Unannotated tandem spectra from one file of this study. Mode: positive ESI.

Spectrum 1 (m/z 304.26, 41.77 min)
tall (>25%): 175.178,214.140,215.204,230.877,235.009,256.893,285.112,286.159,287.088,294.350. medium (5-25%): 135.135,167.016,191.195,207.200,213.120,233.209,236.112,237.145,243.208,244.209,245.087,247.078,258.031,259.082,260.273,261.146,263.170,267.310,273.228,274.858,284.287,288.228,295.237,296.059,297.088,297.702.

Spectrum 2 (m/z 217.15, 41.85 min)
tall (>25%): 170.960,173.173,198.113,199.213. medium (5-25%): 81.048,144.068,145.107,147.138,155.171,157.095,161.127,172.139,174.148,175.153,181.077,188.104,189.073,200.125,203.012. short (<5%): 70.053,91.102,95.089,111.028,130.104,133.127,135.162,159.984,169.063,176.211,185.078,191.028,196.968.

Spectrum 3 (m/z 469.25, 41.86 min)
tall (>25%): 352.192,422.027,424.260,450.083,451.102. medium (5-25%): 242.235,244.301,256.318,298.299,300.374,312.333,326.275,328.359,329.327,340.340,341.383,353.206,354.378,372.122,378.232,382.314,383.079,396.423,400.109,401.027,402.004,408.131,409.158,423.139,425.324,438.402,439.389,440.342,452.087,459.110,460.189.

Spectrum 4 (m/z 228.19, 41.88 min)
tall (>25%): 159.025,193.225,209.097,210.142,211.163. medium (5-25%): 91.065,151.119,160.080,161.116,167.139,169.203,175.097,182.136,183.225,184.216,187.028,191.231,197.157. short (<5%): 86.117,96.125,109.084,127.116,129.161,149.115,156.168,157.045,165.138,181.085,186.085,188.071,198.107,199.133,201.047,207.229,212.212,222.847.

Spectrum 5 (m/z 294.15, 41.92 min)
tall (>25%): 247.051,275.136,276.177. medium (5-25%): 129.113,157.065,180.953,193.115,203.117,204.065,205.139,207.164,219.266,222.150,223.160,224.977,226.070,232.957,234.052,235.168,237.195,248.122,249.288,251.141,252.121,257.221,260.984,262.316,263.201,264.231,265.099,266.207,277.207,287.117,288.008. short (<5%): 221.164,231.140.

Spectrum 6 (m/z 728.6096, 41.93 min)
tall (>25%): 641.175,683.546,709.309,710.149,710.937. medium (5-25%): 547.073,556.921,598.473,601.442,611.334,612.374,631.252,637.369,642.131,642.955,644.347,659.609,661.192,661.907,665.034,667.218,667.944,669.036,669.861,672.199,681.770,682.822,684.548,685.672,691.372,692.960,699.772,704.163,705.676,711.789,718.403.

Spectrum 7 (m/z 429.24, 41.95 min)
tall (>25%): 249.135,341.071,368.186,369.100,410.116,411.194,419.156,420.040. medium (5-25%): 299.260,306.995,308.045,309.046,321.188,322.169,338.039,339.040,340.196,353.279,357.360,359.406,360.182,361.134,362.040,362.879,367.421,370.159,381.998,382.994,384.047,385.138,386.145,392.069,393.119,399.077,412.176,413.235.

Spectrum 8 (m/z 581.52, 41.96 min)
tall (>25%): 512.898,521.014,535.046,562.331,563.160,564.126. medium (5-25%): 401.127,412.192,413.203,419.240,423.160,425.290,426.385,435.317,451.263,453.427,461.032,462.183,466.282,468.201,469.265,482.996,484.926,491.002,495.143,515.099,522.075,523.063,534.425,536.165,537.274,545.065,551.124,565.445,571.537,572.378.

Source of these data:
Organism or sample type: Bacillus
Mass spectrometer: LTQ FT
Study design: Bacterial colonies of many Bacillus and Pseudomonas strains were analysed by nanoDESI MS/MS to build a molecular network of their metabolites. The design compares strains across two genera without treatments.
Method: nanoDESI LTQ FT
Material: bacterial colony
Data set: MS/MS networking guided analysis of molecule and gene cluster families - Figure 1
